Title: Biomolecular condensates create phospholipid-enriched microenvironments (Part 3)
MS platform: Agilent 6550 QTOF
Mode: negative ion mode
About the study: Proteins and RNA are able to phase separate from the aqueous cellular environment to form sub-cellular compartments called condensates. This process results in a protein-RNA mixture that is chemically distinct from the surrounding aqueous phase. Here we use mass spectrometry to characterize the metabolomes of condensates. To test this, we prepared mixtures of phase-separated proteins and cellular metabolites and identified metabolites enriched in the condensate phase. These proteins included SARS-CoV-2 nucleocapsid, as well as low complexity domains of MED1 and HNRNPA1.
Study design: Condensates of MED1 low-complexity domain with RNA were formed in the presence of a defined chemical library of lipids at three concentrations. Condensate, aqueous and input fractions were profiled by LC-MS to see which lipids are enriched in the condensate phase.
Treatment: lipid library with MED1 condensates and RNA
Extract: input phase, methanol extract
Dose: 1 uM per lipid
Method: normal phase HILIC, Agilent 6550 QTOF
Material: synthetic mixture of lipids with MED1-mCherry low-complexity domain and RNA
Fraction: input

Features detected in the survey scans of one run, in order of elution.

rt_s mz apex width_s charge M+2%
534 225.146 8.1e3 24 - -
534 276.038 7.9e3 10 - -
534 112.937 7.7e3 21 - -
534 524.049 6.4e3 7 - -
534 226.008 6.4e3 13 - -
534 215.128 6.2e3 11 - -
534 395.012 5.8e3 10 - -
534 366.020 5.6e3 17 - -
535 224.137 3.9e4 151 - -
535 132.924 3.4e4 113 - -
535 169.018 3.0e4 97 - -
535 173.046 2.1e4 8 - -
535 294.944 1.6e4 69 - -
535 343.025 9.7e3 11 - -
535 251.094 9.5e3 12 - -
535 269.213 8.9e3 11 - -
535 209.155 8.8e3 23 - -
535 257.139 8.6e3 23 - -
535 236.103 7.1e3 12 - -
535 164.035 6.8e3 5 - -
535 194.089 6.7e3 22 - -
536 708.085 1.4e4 69 - -
536 210.006 1.3e4 18 - -
536 472.949 6.9e3 5 - -
537 367.012 1.7e4 31 1 -
537 359.000 1.6e4 13 - -
537 434.861 1.2e4 67 - -
537 418.075 1.1e4 37 - -
537 269.078 9.6e3 5 - -
537 266.025 9.4e3 20 - -
537 170.011 8.9e3 25 - -
537 127.002 8.2e3 10 - -
537 248.024 7.6e3 7 - -
537 237.147 7.2e3 19 - -
537 320.024 7.2e3 11 - -
537 314.068 6.3e3 6 - -
537 229.145 5.9e3 7 - -
538 293.946 2.0e4 74 - -
538 175.996 1.6e4 15 - -
538 548.944 1.4e4 9 - -
538 376.986 1.4e4 12 - -
538 227.040 1.3e4 69 - -
538 709.005 9.5e3 6 - -
538 385.004 8.3e3 25 - -
538 452.876 8.1e3 8 - -
538 980.018 7.5e3 24 - -
538 162.022 7.5e3 20 - -
538 320.016 7.5e3 9 - -
538 172.025 6.5e3 10 - -
538 552.943 6.4e3 4 - -
538 339.326 6.4e3 10 - -
538 395.244 6.2e3 21 - -
538 153.023 5.4e3 8 - -
539 374.983 2.1e4 9 - -
539 118.051 1.7e4 10 - -
539 247.170 1.2e4 65 - -
539 711.011 9.1e3 7 - -
539 92.996 9.1e3 26 - -
539 550.941 9.0e3 6 - -
539 307.007 8.9e3 13 - -
539 196.030 8.2e3 11 - -
539 269.003 8.1e3 23 - -
539 304.019 7.7e3 7 - -
539 140.987 7.5e3 20 - -
539 158.939 7.5e3 23 - -
539 273.012 7.2e3 14 - -
539 242.112 7.1e3 22 - -
539 709.091 7.0e3 13 - -
539 283.012 6.5e3 22 - -
539 114.934 6.1e3 7 - -
540 156.004 1.8e4 73 - -
540 129.056 1.7e4 74 - -
540 176.997 1.5e4 26 - -
540 101.061 1.3e4 69 - -
540 350.912 1.3e4 14 - -
540 616.060 1.2e4 27 - -
540 227.130 1.2e4 44 - -
540 238.984 9.7e3 23 - -
540 323.070 8.3e3 14 - -
540 177.994 8.0e3 9 - -
540 181.025 7.0e3 21 - -
540 126.092 7.0e3 10 - -
540 197.020 6.5e3 12 - -
540 372.024 6.3e3 7 - -
541 358.005 1.7e4 10 - -
541 196.904 1.0e4 25 - -
541 166.016 9.6e3 17 - -
541 334.021 8.7e3 14 - -
541 298.027 7.9e3 18 - -
541 707.013 7.6e3 15 - -
541 271.926 7.4e3 18 - -
541 473.017 7.2e3 20 - -
541 359.044 7.0e3 9 - -
541 378.015 6.9e3 21 - -
541 443.017 6.1e3 11 - -
542 185.057 2.7e4 16 - -
542 94.981 2.6e4 88 - -
542 182.996 1.4e4 10 - -
542 374.016 1.1e4 51 - -
542 294.982 1.0e4 26 - -
542 215.061 1.0e4 7 - -
542 248.026 6.9e3 5 - -
542 346.017 6.8e3 13 - -
542 437.016 6.7e3 12 - -
542 404.022 6.3e3 18 - -
543 420.009 1.1e4 9 - -
543 141.067 9.6e3 15 - -
543 441.008 7.9e3 13 - -
543 284.941 7.4e3 20 - -
543 468.022 6.8e3 18 - -
543 517.032 6.5e3 19 - -
543 617.048 5.6e3 8 - -
544 327.021 1.6e4 9 - -
544 703.008 1.4e4 14 1 68
544 444.977 9.4e3 13 - -
544 405.015 7.4e3 5 - -
544 299.012 6.6e3 13 - -
544 289.003 6.4e3 7 - -
544 318.016 6.3e3 12 - -
544 41.998 6.0e3 13 - -
544 437.011 5.5e3 6 - -
545 254.912 3.3e4 50 - -
545 173.958 2.4e4 66 - -
545 330.893 1.3e4 26 - -
545 272.923 1.2e4 26 - -
545 270.992 1.0e4 7 - -
545 216.993 8.0e3 14 - -
545 469.012 7.6e3 13 - -
545 475.015 6.5e3 18 - -
545 450.022 6.4e3 9 - -
545 236.005 6.3e3 7 - -
545 314.019 5.8e3 15 - -
545 177.935 5.4e3 7 - -
546 253.915 2.7e4 29 - -
546 699.008 2.1e4 10 1 73
546 266.931 1.7e4 50 - -
546 215.014 1.6e4 53 - -
546 302.009 1.1e4 13 - -
546 374.897 1.0e4 23 - -
546 413.021 8.7e3 21 - -
546 610.066 8.6e3 8 - -
546 61.018 7.8e3 25 - -
546 296.922 7.5e3 18 - -
546 523.000 6.7e3 8 - -
546 258.015 6.6e3 10 - -
546 1067.005 6.3e3 4 - -
547 639.091 3.5e4 10 1 43
547 716.996 2.3e4 10 1 93
547 753.063 1.4e4 11 1 81
547 370.003 1.3e4 13 - -
547 464.978 1.3e4 6 - -
547 1103.070 7.9e3 6 - -
547 720.998 7.4e3 8 - -
547 545.950 6.9e3 10 - -
547 491.012 6.5e3 19 - -
547 300.012 5.9e3 13 - -
547 126.905 5.6e3 8 - -
548 323.022 3.0e4 57 - -
548 370.984 2.8e4 12 - -
548 236.141 1.7e4 70 - -
548 304.077 1.0e4 5 - -
548 250.003 7.4e3 8 - -
548 757.056 6.3e3 7 - -
548 493.016 6.0e3 18 - -
549 369.060 3.1e4 24 - -
549 248.080 3.0e4 31 - -
549 454.001 2.0e4 19 - -
549 339.197 1.2e4 27 - -
549 890.962 1.1e4 11 - -
549 892.961 9.8e3 11 - -
549 520.974 9.1e3 9 - -
549 418.030 8.3e3 7 - -
549 546.956 7.4e3 7 - -
549 268.014 7.0e3 22 - -
549 257.004 6.4e3 7 - -
550 317.030 1.4e4 19 - -
550 190.998 9.1e3 10 - -
550 339.012 7.0e3 23 - -
550 451.013 6.9e3 13 - -
550 425.009 6.8e3 10 - -
550 270.010 6.3e3 12 - -
550 485.016 5.8e3 20 - -
551 350.915 2.0e4 13 - -
551 195.906 1.8e4 57 - -
551 419.034 1.6e4 38 - -
551 338.012 1.2e4 23 - -
551 323.524 1.1e4 26 - -
551 370.057 1.0e4 22 - -
551 202.946 9.8e3 24 - -
551 259.004 9.6e3 14 - -
551 294.091 9.3e3 23 - -
551 343.016 9.3e3 15 - -
551 325.310 8.6e3 25 - -
551 192.912 6.7e3 22 - -
551 371.053 6.5e3 10 - -
551 383.014 5.8e3 15 - -
552 247.057 2.2e4 11 - -
552 342.019 2.2e4 65 - -
552 620.928 1.1e4 11 - -
552 279.196 1.1e4 27 - -
552 598.946 1.1e4 12 - -
552 453.199 9.5e3 5 - -
552 423.013 8.0e3 24 - -
552 359.048 7.7e3 8 - -
552 281.068 7.5e3 13 - -
552 285.997 7.3e3 10 - -
552 600.943 6.0e3 4 - -
553 336.898 3.7e4 12 - -
553 312.900 3.4e4 47 - -
553 313.063 3.3e4 13 - -
553 154.948 2.8e4 79 - -
553 352.216 2.7e4 84 - -
553 387.024 2.6e4 31 1 -
553 304.115 2.3e4 31 - -
553 306.962 1.7e4 68 - -
553 333.032 1.6e4 21 - -
553 182.989 1.5e4 9 - -
553 260.089 1.5e4 8 - -
553 352.858 1.5e4 8 - -
553 435.082 1.3e4 52 - -
553 467.140 1.2e4 6 - -
553 258.921 1.2e4 10 - -
553 353.211 1.2e4 10 - -
553 173.081 1.2e4 5 - -
553 248.582 1.0e4 23 - -
553 359.005 1.0e4 4 - -
553 272.886 9.3e3 23 - -
553 227.092 8.7e3 24 - -
553 335.902 8.7e3 6 - -
553 324.918 8.4e3 23 - -
553 474.842 7.9e3 4 - -
553 399.015 7.4e3 23 - -
553 139.014 6.7e3 15 - -
553 289.253 6.5e3 6 - -
554 331.027 3.3e4 7 - -
554 186.975 3.0e4 80 - -
554 275.050 2.3e4 23 - -
554 430.835 2.2e4 7 - -
554 493.077 2.0e4 10 - -
554 419.174 1.9e4 45 - -
554 253.144 1.8e4 72 - -
554 287.088 1.7e4 12 - -
554 116.035 1.6e4 21 - -
554 269.139 1.6e4 71 - -
554 290.005 1.5e4 21 - -
554 117.928 1.5e4 58 - -
554 372.866 1.4e4 7 - -
554 210.932 1.4e4 7 - -
554 497.153 1.4e4 6 - -
554 153.056 1.3e4 68 - -
554 231.175 1.3e4 60 - -
554 345.146 1.3e4 9 - -
554 235.923 1.3e4 59 - -
554 365.236 1.2e4 69 - -
554 306.908 1.2e4 25 - -
554 183.004 1.1e4 9 - -
554 199.098 1.0e4 24 - -
554 412.826 9.8e3 5 - -
554 251.093 9.5e3 9 - -
554 131.945 9.0e3 50 - -
554 209.013 8.4e3 20 - -
554 332.024 8.2e3 16 - -
555 208.935 3.4e4 7 - -
555 61.988 3.1e4 116 - -
555 215.067 2.8e4 5 - -
555 247.940 1.9e4 65 - -
555 307.191 1.9e4 71 - -
555 237.113 1.6e4 43 - -
555 234.997 1.5e4 6 - -
555 34.968 1.4e4 27 - -
556 229.074 2.1e4 6 - -
571 407.024 2.1e4 14 - -
573 417.073 2.3e4 36 - -
574 575.145 3.0e4 7 - -
574 132.924 2.7e4 38 - -
576 185.057 1.9e4 12 - -
577 619.171 3.2e4 12 - -
577 176.935 2.4e4 11 - -
578 171.139 1.8e4 7 - -
578 387.022 1.5e4 6 - -
579 344.040 2.9e4 13 - -
579 252.915 2.8e4 13 - -
579 94.994 2.2e4 13 - -
579 190.035 2.0e4 8 - -
579 175.938 1.9e4 9 - -
579 323.021 1.8e4 7 - -
579 253.004 1.6e4 8 - -
579 132.031 1.5e4 6 - -
579 344.000 3.8e4 15 - -
579 241.109 2.9e4 38 - -
579 131.035 2.5e4 13 - -
579 269.248 2.3e4 14 - -
579 284.268 2.1e4 12 - -
579 154.948 2.1e4 10 - -
579 333.036 1.9e4 8 - -
579 373.009 1.9e4 9 - -
579 379.252 1.9e4 4 - -
579 123.043 1.8e4 6 - -
579 256.236 1.8e4 10 - -
579 293.891 1.7e4 6 - -
579 118.993 1.5e4 6 - -
580 247.094 3.4e4 12 - -
580 170.082 2.4e4 11 - -
580 234.158 2.3e4 37 - -
580 241.217 2.2e4 12 - -
580 161.021 2.2e4 33 - -
580 94.981 2.2e4 13 - -
580 341.004 2.0e4 10 - -
580 127.076 1.7e4 10 - -
581 186.975 2.2e4 12 - -
581 316.042 2.0e4 7 - -
581 157.123 1.8e4 10 - -
585 144.547 2.9e4 13 - -
585 272.088 1.8e4 9 - -
586 350.065 3.8e4 14 - -
593 220.989 1.7e4 12 - -
593 636.104 1.7e4 8 - -
594 390.067 3.4e4 7 - -
594 274.076 1.5e4 11 - -
594 432.026 1.3e4 4 - -
594 218.078 1.3e4 9 - -
595 358.021 2.5e4 8 - -
595 241.217 1.9e4 15 - -
595 384.077 1.8e4 10 - -
595 253.002 1.7e4 11 - -
595 190.015 1.4e4 9 - -
595 328.996 1.2e4 7 - -
596 169.017 3.2e4 40 - -
596 269.249 2.1e4 16 - -
596 256.236 1.8e4 12 - -
596 74.025 1.5e4 7 - -
596 143.081 1.4e4 5 - -
596 172.070 1.3e4 7 - -
596 612.207 1.2e4 7 - -
597 288.998 3.1e4 11 - -
597 277.181 2.6e4 37 - -
597 465.036 2.4e4 8 - -
597 199.170 1.7e4 12 - -
597 407.020 1.6e4 10 - -
597 379.252 1.5e4 9 - -
597 132.031 1.5e4 8 - -
597 170.992 1.4e4 9 - -
597 320.118 1.2e4 8 - -
598 447.030 3.8e4 14 - -
598 193.087 3.0e4 40 - -
598 365.062 2.5e4 13 - -
598 157.123 2.3e4 12 - -
598 316.043 2.1e4 12 - -
598 387.024 1.6e4 8 - -
598 168.991 1.4e4 11 - -
598 116.036 1.3e4 5 - -
598 195.906 1.2e4 4 - -
599 154.948 2.0e4 12 - -
599 242.987 1.5e4 12 - -
599 191.016 1.4e4 9 - -
600 327.081 3.1e4 12 - -
600 138.986 1.9e4 12 - -
600 190.035 1.8e4 13 - -
600 127.076 1.8e4 13 - -
600 293.891 1.8e4 8 - -
600 61.988 1.7e4 13 - -
600 247.940 1.3e4 7 - -
601 252.015 3.9e4 37 - -
601 170.083 2.4e4 12 - -
601 252.915 2.3e4 15 - -
601 186.975 2.3e4 14 - -
601 94.981 2.1e4 14 - -
602 174.041 2.7e4 33 - -
602 373.010 2.3e4 13 - -
602 131.035 2.3e4 14 - -
602 347.002 2.1e4 14 - -
603 251.129 2.4e4 37 - -
604 433.013 2.3e4 12 - -
609 145.540 3.8e4 11 - -
618 156.023 3.9e4 6 - -
623 241.145 3.7e4 6 - -
623 262.069 3.7e4 5 - -
623 96.960 3.6e4 4 - -
623 392.011 3.6e4 4 - -
623 215.067 3.5e4 6 - -
623 335.047 3.4e4 4 - -
623 117.020 3.3e4 7 - -
623 145.540 3.2e4 7 - -
624 261.073 3.5e4 5 - -
655 951.158 3.3e4 5 - -
659 935.193 2.2e4 22 - -
661 96.976 3.0e4 64 - -
662 318.884 3.6e4 20 - -
662 264.907 2.4e4 17 - -
662 190.966 1.9e4 11 - -
662 234.921 1.7e4 11 - -
663 242.904 3.6e4 18 - -
663 244.954 2.0e4 10 - -
663 324.872 1.8e4 7 - -
663 102.975 1.6e4 5 - -
664 382.843 2.0e4 8 - -
665 141.067 3.4e4 9 - -
665 185.057 2.5e4 8 - -
665 300.874 1.8e4 9 - -
665 226.944 1.8e4 12 - -
